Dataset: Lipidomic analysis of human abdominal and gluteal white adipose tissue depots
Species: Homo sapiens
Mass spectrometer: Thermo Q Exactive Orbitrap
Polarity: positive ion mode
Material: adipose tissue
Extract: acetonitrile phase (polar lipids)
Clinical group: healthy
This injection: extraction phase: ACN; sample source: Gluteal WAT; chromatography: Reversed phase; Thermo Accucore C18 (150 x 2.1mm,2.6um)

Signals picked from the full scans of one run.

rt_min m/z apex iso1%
25.35 415.1068 4.7e4 -
25.35 269.1371 4.2e4 -
25.40 456.3181 4.7e4 -
25.44 635.8808 7.6e4 -
25.44 450.3590 5.3e4 -
25.44 281.2118 5.2e4 -
25.44 271.1157 5.1e4 -
25.44 454.8666 4.4e4 -
25.48 542.9290 6.3e4 -
25.48 418.3495 5.1e4 -
25.48 336.2387 4.6e4 -
25.48 803.5437 4.4e4 -
25.53 888.7669 5.2e4 -
25.57 770.8524 2.5e5 -
25.57 432.9193 6.5e4 -
25.57 654.5688 5.5e4 -
25.57 629.5558 5.3e4 -
25.57 699.5972 5.1e4 -
25.57 409.3730 4.6e4 -
25.57 532.8828 4.6e4 -
25.57 261.2431 3.8e4 -
25.62 500.9069 4.6e4 -
25.62 303.1397 4.5e4 -
25.62 1032.7730 4.2e4 -
25.66 845.8013 6.9e4 -
25.66 601.5243 5.0e4 -
25.66 328.2570 4.6e4 -
25.70 570.4379 7.0e4 -
25.70 726.6248 4.3e4 -
25.70 834.2410 4.3e4 -
25.75 892.7969 1.4e5 -
25.75 670.5633 4.9e4 -
25.75 307.1904 4.6e4 -
25.79 974.8151 7.1e4 -
25.79 413.2384 4.3e4 -
25.79 267.2324 3.9e4 -
25.84 575.1264 5.1e4 -
25.84 624.9317 4.7e4 -
25.84 341.2329 4.2e4 -
25.88 350.0642 5.0e4 -
25.88 409.3732 4.6e4 -
25.88 415.2121 4.0e4 -
25.93 264.9289 4.7e4 -
25.93 456.3180 4.4e4 -
25.97 306.2432 5.0e4 -
26.06 774.2747 6.5e4 -
26.06 886.7682 6.1e4 -
26.06 460.2937 5.9e4 -
26.06 317.3056 4.5e4 -
26.15 266.1739 6.0e4 -
26.15 862.7517 5.4e4 -
26.15 853.7310 4.6e4 -
26.15 312.2533 4.6e4 -
26.15 891.7857 4.4e4 -
26.15 742.7629 4.3e4 -
26.15 338.3423 4.2e4 -
26.19 291.1950 5.7e4 -
26.19 281.2117 5.3e4 -
26.19 625.8512 5.2e4 -
26.19 473.3254 4.6e4 -
26.24 830.8083 5.9e4 -
26.24 475.4157 4.9e4 -
26.24 271.1535 4.2e4 -
26.24 820.7397 3.9e4 -
26.28 626.5374 5.3e4 -
26.33 294.2410 6.9e4 -
26.33 633.8074 6.8e4 -
26.33 406.9537 6.0e4 -
26.33 450.8966 5.7e4 -
26.33 436.8589 5.1e4 -
26.33 306.2432 4.8e4 -
26.33 325.2003 4.4e4 -
26.37 880.7624 7.6e4 -
26.37 624.9315 5.9e4 -
26.37 810.7189 5.4e4 -
26.37 597.4414 5.2e4 -
26.37 307.1904 4.6e4 -
26.41 305.1730 4.7e4 -
26.46 714.4701 5.7e4 -
26.46 767.7855 5.1e4 -
26.46 301.2936 4.4e4 -
26.46 413.2382 4.3e4 -
26.55 368.2648 4.1e4 -
26.55 407.2799 3.9e4 -
26.59 654.5688 4.8e4 -
26.59 518.3702 4.6e4 -
26.64 894.8113 5.1e4 -
26.64 561.1107 4.8e4 -
26.68 274.1887 4.7e4 -
26.72 726.6252 4.4e4 -
26.72 347.3161 4.4e4 -
26.77 566.5714 6.7e4 -
26.77 531.4092 6.0e4 -
26.77 532.3855 4.1e4 -
26.77 333.0000 4.1e4 -
26.81 341.2328 5.3e4 -
26.81 369.4293 4.1e4 -
26.81 701.7947 3.9e4 -
26.86 432.3328 6.3e4 -
26.86 409.3731 4.9e4 -
26.86 660.2926 4.5e4 -
26.86 381.3416 3.9e4 -
26.90 687.4438 6.8e4 -
26.90 310.2388 3.9e4 -
26.95 325.2929 6.7e4 -
26.95 415.1066 4.8e4 -
26.95 411.1198 4.7e4 -
26.99 476.3307 5.7e4 -
26.99 326.3424 5.7e4 -
26.99 794.7249 5.5e4 -
26.99 849.7747 5.5e4 -
26.99 833.2427 5.4e4 84
26.99 414.8508 4.5e4 -
27.03 549.5083 2.5e5 -
27.03 256.2640 1.6e5 -
27.03 550.2188 1.0e5 -
27.03 282.2798 8.0e4 -
27.03 699.5972 5.8e4 -
27.03 317.3056 5.0e4 -
27.08 648.4638 8.7e4 -
27.08 670.5633 5.6e4 -
27.08 797.7432 4.9e4 -
27.08 274.1888 4.9e4 -
27.08 391.2585 4.4e4 -
27.12 402.8252 1.4e5 -
27.12 475.4156 7.6e4 -
27.12 332.8404 6.6e4 -
27.12 405.2644 4.6e4 -
27.17 422.3272 1.5e5 -
27.17 301.9009 9.3e4 -
27.17 450.3586 8.1e4 -
27.17 255.1960 5.7e4 -
27.17 303.2899 5.4e4 -
27.17 325.2375 5.3e4 -
27.17 389.2692 4.7e4 -
27.17 281.8432 4.0e4 -
27.21 359.8595 8.3e4 -
27.21 659.5147 6.5e4 -
27.21 585.4776 5.9e4 -
27.21 419.8153 5.8e4 -
27.21 550.5113 5.7e4 -
27.21 906.7777 4.2e4 -
27.25 341.0943 7.2e4 -
27.25 392.7961 5.3e4 -
27.25 697.3639 4.4e4 -
27.25 551.2190 4.3e4 -
27.30 279.1806 8.8e4 -
27.30 267.1209 4.9e4 -
27.34 372.3200 2.1e5 -
27.34 264.8530 5.9e4 -
27.34 450.8968 5.4e4 -
27.34 415.2120 4.5e4 -
27.34 341.2688 3.9e4 -
27.39 427.8474 1.4e5 -
27.39 593.5994 7.2e4 -
27.39 353.2307 5.6e4 -
27.39 332.0061 4.9e4 -
27.43 311.1272 7.0e4 -
27.43 329.3612 6.0e4 -
27.43 349.2372 4.0e4 -
27.48 495.8349 1.2e5 -
27.48 459.3031 8.8e4 -
27.48 266.8501 5.9e4 -
27.48 361.8565 5.6e4 -
27.48 357.2043 5.6e4 -
27.48 548.3475 5.3e4 -
27.48 820.7400 5.2e4 -
27.52 251.0007 2.7e5 -
27.52 273.1855 2.2e5 -
27.52 417.8183 5.9e4 -
27.52 414.8504 5.1e4 -
27.52 645.4982 4.7e4 -
27.52 874.5174 4.4e4 -
27.56 370.2955 5.9e4 -
27.56 613.1842 5.4e4 -
27.56 460.7838 5.4e4 -
27.56 283.8403 4.0e4 -
27.61 255.1959 6.1e4 -
27.61 670.5639 5.2e4 -
27.61 837.7374 4.8e4 -
27.65 460.2934 5.8e4 -
27.65 330.2643 5.6e4 -
27.65 726.6250 5.4e4 -
27.65 553.7935 5.3e4 -
27.65 550.4172 5.0e4 -
27.65 787.8430 4.8e4 -
27.70 714.4706 5.4e4 -
27.70 454.8664 5.1e4 -
27.74 536.8036 1.2e5 -
27.79 270.2147 5.5e4 -
27.79 480.3696 5.3e4 -
27.79 660.2923 4.9e4 -
27.79 332.0061 4.7e4 -
27.83 291.8720 6.6e4 -
27.83 341.2326 5.4e4 -
27.83 621.7813 4.3e4 -
27.83 390.7996 4.1e4 -
27.88 267.2323 5.8e4 -
27.88 281.8432 4.8e4 -
27.88 405.2642 4.5e4 -
27.92 849.7747 5.7e4 -
27.92 415.2120 5.0e4 -
27.92 317.3055 4.6e4 -
27.92 298.2460 4.5e4 -
27.96 563.8226 1.1e5 -
27.96 332.9997 4.9e4 -
28.01 674.4124 1.5e5 -
28.01 647.3847 1.3e5 -
28.05 697.3641 5.4e4 -
28.05 601.5243 5.0e4 -
28.05 879.8215 4.9e4 -
28.05 454.8665 4.5e4 -
28.05 408.9175 4.2e4 -
28.10 658.5114 1.6e5 -
28.10 293.8689 5.6e4 -
28.14 285.2430 9.0e4 -
28.14 363.1722 7.7e4 -
28.14 336.2386 6.2e4 -
28.14 670.5626 4.5e4 -
28.14 557.8648 4.4e4 -
28.19 497.8319 8.6e4 -
28.23 342.8693 2.3e5 -
28.23 411.1729 1.4e5 -
28.23 456.3179 5.9e4 -
28.23 629.5556 5.5e4 -
28.27 429.8443 9.0e4 -
28.27 464.8952 4.9e4 -
28.27 555.7904 4.5e4 -
28.32 420.3198 1.7e5 -
28.32 328.0121 1.4e5 -
28.32 270.2797 1.4e5 -
28.32 468.8160 1.3e5 -
28.32 253.1804 1.1e5 -
28.32 537.1675 7.9e4 -
28.32 314.2778 6.8e4 -
28.32 402.3584 6.3e4 -
28.32 833.2425 6.1e4 -
28.32 414.8505 5.8e4 -
28.32 269.1368 5.2e4 -
28.32 324.2173 5.1e4 -
28.36 344.8663 1.6e5 -
28.36 400.8283 1.5e5 -
28.36 334.8374 6.6e4 -
28.36 333.3352 6.3e4 -
28.36 761.2217 5.5e4 -
28.36 528.7716 5.5e4 -
28.36 392.7959 5.5e4 -
28.36 330.2643 5.3e4 -
28.36 548.3472 4.7e4 -
28.41 837.7365 5.2e4 -
28.41 347.3161 5.0e4 -
28.41 338.3423 4.6e4 -
28.41 487.8032 4.2e4 -
28.41 252.2041 4.2e4 -
28.45 538.8007 1.2e5 -
28.45 329.1597 5.9e4 -
28.45 311.2950 5.6e4 -
28.45 566.5712 5.5e4 -
28.45 448.2809 5.4e4 -
28.45 810.7185 5.3e4 -
28.49 410.9405 5.2e4 -
28.49 460.7836 4.9e4 -
28.49 350.0641 4.8e4 -
28.49 532.8999 4.6e4 -
28.54 497.4254 8.8e4 -
28.54 643.8362 6.5e4 -
28.54 325.2002 5.7e4 -
28.54 485.8060 5.3e4 -
28.54 353.9014 4.7e4 -
28.54 295.1525 4.2e4 -
28.58 631.8100 1.1e5 -
28.58 565.8197 7.7e4 -
28.58 417.8181 5.5e4 -
28.58 304.2488 5.2e4 -
28.58 660.2915 5.0e4 -
28.63 259.1909 1.4e5 -
28.63 699.5973 6.8e4 -
28.63 493.1229 6.7e4 -
28.63 283.2266 6.6e4 -
28.63 714.4702 5.8e4 -
28.63 550.4174 5.5e4 -
28.63 325.2724 5.1e4 -
28.63 306.2431 4.9e4 -
28.67 277.1288 1.7e5 -
28.67 344.2992 4.8e4 -
28.72 286.9588 2.8e5 -
28.72 433.3322 1.4e5 -
28.72 388.3430 1.0e5 -
28.72 409.3732 5.0e4 -
28.76 646.3811 3.2e5 -
28.76 313.2742 3.2e5 -
28.76 627.2376 6.5e4 -
28.76 906.7748 5.6e4 -
28.76 283.1525 5.5e4 -
28.76 389.2692 5.1e4 -
28.80 654.5684 6.0e4 -
28.85 470.8128 1.3e5 -
28.85 313.0977 1.0e5 -
28.85 337.2164 8.0e4 -
28.85 633.8072 7.5e4 -
28.85 638.3099 7.2e4 -
28.85 317.3055 5.8e4 -
28.85 448.2812 4.9e4 -
28.89 356.3892 6.8e4 -
28.89 450.3589 6.5e4 -
28.89 305.1729 6.2e4 -
28.89 670.5632 5.7e4 -
28.89 367.2465 5.3e4 -
28.89 409.2726 5.2e4 -
28.89 837.7368 4.8e4 -
28.94 890.7826 8.8e4 55
28.98 541.4516 8.9e4 -
29.03 377.3270 1.1e5 -
29.03 288.9558 1.0e5 -
29.03 276.8789 7.3e4 -
29.03 711.8238 5.4e4 -
29.03 253.1430 5.2e4 -
29.03 518.8845 5.0e4 -
29.03 879.7491 4.8e4 -
29.03 298.2025 4.7e4 -
29.07 601.4722 7.3e4 -
29.07 584.5259 7.1e4 -
29.07 326.3423 5.8e4 -
29.07 596.9009 5.6e4 -
29.11 409.3728 4.7e4 -
29.16 333.3005 1.0e5 -
29.16 528.7715 4.8e4 -
29.20 876.7386 5.5e4 -
29.20 476.9051 5.1e4 -
29.25 637.3065 2.0e5 -
29.25 628.4997 1.2e5 -
29.25 274.8818 1.1e5 -
29.25 839.7533 9.8e4 -
29.25 263.2375 8.2e4 -
29.25 351.2527 4.9e4 -
29.25 267.2324 4.9e4 -
29.29 267.1725 1.5e5 -
29.29 263.1647 6.4e4 -
29.29 303.2900 6.1e4 -
29.29 923.8165 5.7e4 -
29.29 481.2852 5.5e4 -
29.34 469.3300 2.4e5 -
29.34 363.2534 1.3e5 -
29.34 456.3178 6.1e4 -
29.34 306.2432 6.0e4 -
29.34 415.2121 6.0e4 -
29.38 604.7911 1.2e5 -
29.38 867.7843 9.6e4 -
29.38 252.0507 9.4e4 -
29.38 488.3593 7.6e4 -
29.38 344.2993 5.6e4 -
29.38 313.1625 5.2e4 -
29.38 353.9012 4.5e4 -
29.38 396.9246 4.4e4 -
29.42 687.2029 7.5e4 -
29.42 357.2041 6.2e4 -
29.42 550.5114 5.9e4 -
29.42 531.4092 5.1e4 -
29.47 261.1491 5.9e4 -
29.47 682.8900 4.9e4 -
29.51 402.3584 5.3e4 -
29.56 369.8885 2.0e5 -
29.56 257.1905 1.2e5 -
29.65 803.5446 5.9e4 -
29.65 370.2954 5.6e4 -
29.65 879.8217 5.2e4 -
29.69 698.5942 6.4e4 -
29.69 414.8506 6.1e4 -
29.69 862.7516 5.9e4 -
29.69 409.3729 5.9e4 -
29.69 267.1208 5.8e4 -
29.69 310.2373 5.2e4 -
29.73 364.3427 1.1e5 -
29.73 699.7975 8.6e4 -
29.73 880.7628 6.6e4 -
29.73 325.2928 6.1e4 -
29.73 270.3160 5.4e4 -
29.78 370.1291 1.7e5 -
29.78 277.2168 8.2e4 -
29.78 532.9001 7.5e4 -
29.82 437.8762 3.1e5 -
29.82 660.2918 7.6e4 -
29.82 701.7951 5.8e4 -
29.82 450.3585 5.4e4 -
29.82 367.2465 5.2e4 -
29.87 263.0820 8.6e4 -
29.87 353.2688 6.8e4 -
29.91 314.1474 2.4e5 -
29.91 981.7764 5.0e4 -
29.96 675.4158 6.4e4 -
29.96 325.2373 5.6e4 -
29.96 270.2147 4.9e4 -
30.00 284.9618 3.0e5 -
30.00 396.3678 2.0e5 -
30.00 288.2539 8.4e4 -
30.00 263.1647 5.4e4 -
30.00 402.3585 5.1e4 -
30.04 557.4463 8.9e4 -
30.09 330.0090 1.4e5 -
30.09 336.3113 1.1e5 -
